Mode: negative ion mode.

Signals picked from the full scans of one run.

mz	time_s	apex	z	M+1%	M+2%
112.983	658	1.4e1	-	-	-
141.868	659	1.1e1	-	-	-
157.862	659	7.1e0	-	-	-
170.831	659	1.9e1	-	-	-
172.862	659	9.0e0	-	-	-
118.924	659	7.1e0	-	-	-
174.878	660	7.1e0	-	-	-
125.926	660	2.2e1	-	-	-
168.836	660	1.5e1	-	-	-
125.874	661	3.7e1	-	-	-
179.842	661	9.7e0	-	-	-
162.840	661	2.9e1	-	-	-
117.927	662	2.7e1	-	-	-
170.834	662	2.3e1	-	-	-
199.801	662	1.9e1	-	-	-
178.978	662	8.1e0	-	-	-
118.993	662	7.7e0	-	-	-
127.872	662	2.8e1	-	-	-
265.149	662	1.7e1	-	-	-
368.973	662	4.1e0	-	-	-
205.843	663	7.1e0	-	-	-
208.827	663	6.1e0	-	-	-
172.831	664	2.4e1	-	-	-
141.865	664	1.4e1	-	-	-
188.900	664	5.1e0	-	-	-
127.868	665	2.5e1	-	-	-
337.196	666	6.6e0	-	-	-
100.930	666	3.1e1	-	-	-
102.945	666	1.6e1	-	-	-
405.257	667	2.3e1	-	-	-
114.932	667	1.0e1	-	-	-
201.808	667	6.1e0	-	-	-
201.847	667	4.0e0	-	-	-
136.895	667	1.3e1	-	-	-
207.839	667	1.2e1	-	-	-
134.894	668	2.2e1	-	-	-
272.782	668	7.1e0	-	-	-
265.146	669	2.7e1	-	-	-
153.869	669	1.2e1	-	-	-
143.864	669	1.1e1	-	-	-
118.989	669	9.1e0	-	-	-
118.919	669	4.1e0	-	-	-
129.863	669	4.1e0	-	-	-
137.005	669	2.9e1	-	-	-
168.840	670	2.3e1	-	-	-
102.950	670	1.8e1	-	-	-
485.284	670	1.3e1	-	-	-
182.865	670	8.1e0	-	-	-
195.810	671	3.7e1	-	-	-
118.929	671	1.2e1	-	-	-
207.832	671	9.1e0	-	-	-
217.859	671	7.4e0	-	-	-
143.859	672	7.1e0	-	-	-
160.841	672	2.6e1	-	-	-
183.016	672	1.0e1	-	-	-
103.922	673	1.2e1	-	-	-
157.862	673	9.8e0	-	-	-
146.939	673	9.1e0	-	-	-
143.981	673	6.1e0	-	-	-
126.882	673	5.1e0	-	-	-
134.984	673	1.1e1	-	-	-
183.012	673	1.1e1	-	-	-
173.872	673	9.3e0	-	-	-
210.823	673	5.1e0	-	-	-
102.946	674	2.5e1	-	-	-
405.271	674	2.1e1	-	-	-
162.983	675	1.5e1	-	-	-
118.990	675	7.9e0	-	-	-
206.974	675	1.5e1	-	-	-
178.974	676	9.1e0	-	-	-
187.979	676	7.1e0	-	-	-
153.870	676	1.1e1	-	-	-
144.923	676	8.7e0	-	-	-
176.841	676	5.1e0	-	-	-
127.874	677	1.8e1	-	-	-
134.989	677	1.4e1	-	-	-
180.897	677	6.7e0	-	-	-
129.866	677	5.1e0	-	-	-
164.841	677	1.2e1	-	-	-
146.931	677	8.1e0	-	-	-
141.869	678	1.7e1	-	-	-
125.928	678	1.2e1	-	-	-
174.868	678	1.0e1	-	-	-
195.815	679	3.0e1	-	-	-
101.935	680	1.1e1	-	-	-
145.926	680	1.0e1	-	-	-
205.832	680	9.1e0	-	-	-
123.881	680	7.3e0	-	-	-
155.869	680	5.1e0	-	-	-
103.918	681	7.6e0	-	-	-
114.934	681	1.1e1	-	-	-
144.928	682	6.1e0	-	-	-
127.905	682	4.1e0	-	-	-
170.835	682	3.0e1	-	-	-
117.928	682	2.2e1	-	-	-
146.930	682	1.2e1	-	-	-
162.984	683	1.2e1	-	-	-
206.975	683	1.4e1	-	-	-
159.873	683	1.2e1	-	-	-
206.823	683	7.1e0	-	-	-
125.925	684	1.6e1	-	-	-
172.830	685	2.6e1	-	-	-
118.926	685	1.3e1	-	-	-
199.799	685	1.6e1	-	-	-
405.265	686	3.6e1	-	-	-
112.985	686	9.1e0	-	-	-
146.937	686	8.8e0	-	-	-
173.865	686	8.1e0	-	-	-
177.854	686	7.1e0	-	-	-
118.990	686	9.1e0	-	-	-
309.158	686	5.1e0	-	-	-
135.893	687	7.1e0	-	-	-
151.873	687	6.1e0	-	-	-
188.841	687	3.0e0	-	-	-
189.850	689	5.1e0	-	-	-
485.272	689	9.0e0	-	-	-
162.839	690	2.7e1	-	-	-
117.929	691	2.7e1	-	-	-
141.868	691	1.5e1	-	-	-
199.795	691	1.2e1	-	-	-
206.972	691	1.8e1	-	-	-
162.979	692	1.0e1	-	-	-
200.854	692	8.1e0	-	-	-
170.831	692	2.3e1	-	-	-
161.857	692	1.6e1	-	-	-
205.838	692	9.6e0	-	-	-
137.899	692	3.0e0	-	-	-
102.946	693	2.2e1	-	-	-
162.835	693	2.3e1	-	-	-
198.868	693	4.1e0	-	-	-
136.898	694	1.0e1	-	-	-
161.847	694	1.0e1	-	-	-
405.260	694	2.6e1	-	-	-
134.987	695	1.0e1	-	-	-
339.201	695	1.0e1	-	-	-
486.290	695	6.1e0	-	-	-
114.934	695	1.7e1	-	-	-
122.895	695	5.1e0	-	-	-
187.977	695	4.1e0	-	-	-
160.841	696	2.7e1	-	-	-
170.836	696	2.4e1	-	-	-
178.976	696	9.1e0	-	-	-
205.835	696	8.3e0	-	-	-
137.007	696	3.4e1	-	-	-
118.929	696	1.1e1	-	-	-
164.836	696	1.0e1	-	-	-
178.864	696	7.1e0	-	-	-
195.809	697	3.6e1	-	-	-
172.834	698	2.3e1	-	-	-
143.981	698	4.1e0	-	-	-
405.267	699	3.1e1	-	-	-
297.149	699	2.4e1	-	-	-
174.831	699	1.3e1	-	-	-
272.784	699	7.1e0	-	-	-
162.839	699	2.8e1	-	-	-
199.850	700	1.5e1	-	-	-
183.012	700	1.4e1	-	-	-
129.866	700	7.1e0	-	-	-
125.872	701	3.0e1	-	-	-
339.195	701	1.3e1	-	-	-
134.988	701	1.1e1	-	-	-
266.143	702	9.1e0	-	-	-
407.272	702	4.1e0	-	-	-
179.848	702	8.1e0	-	-	-
199.806	703	1.9e1	-	-	-
206.975	703	1.7e1	-	-	-
103.921	704	1.4e1	-	-	-
117.927	704	2.9e1	-	-	-
162.838	704	2.5e1	-	-	-
125.931	705	1.0e1	-	-	-
297.153	705	2.1e1	-	-	-
485.292	705	2.0e1	-	-	-
207.830	705	9.8e0	-	-	-
183.016	706	1.2e1	-	-	-
118.924	706	1.0e1	-	-	-
173.871	707	8.6e0	-	-	-
208.825	707	6.1e0	-	-	-
159.865	707	1.0e1	-	-	-
190.928	707	4.1e0	-	-	-
160.845	708	2.8e1	-	-	-
405.262	708	2.7e1	-	-	-
102.952	708	1.6e1	-	-	-
103.917	708	8.1e0	-	-	-
197.808	709	3.9e1	-	-	-
168.834	709	1.9e1	-	-	-
162.982	709	1.1e1	-	-	-
195.809	709	3.7e1	-	-	-
162.843	709	2.5e1	-	-	-
199.801	709	1.4e1	-	-	-
153.871	709	9.1e0	-	-	-
145.926	710	8.1e0	-	-	-
122.895	710	6.1e0	-	-	-
125.923	710	1.3e1	-	-	-
112.984	710	8.1e0	-	-	-
160.839	711	2.5e1	-	-	-
486.292	711	6.1e0	-	-	-
162.835	712	2.6e1	-	-	-
117.930	712	2.4e1	-	-	-
143.987	712	4.1e0	-	-	-
168.838	712	2.2e1	-	-	-
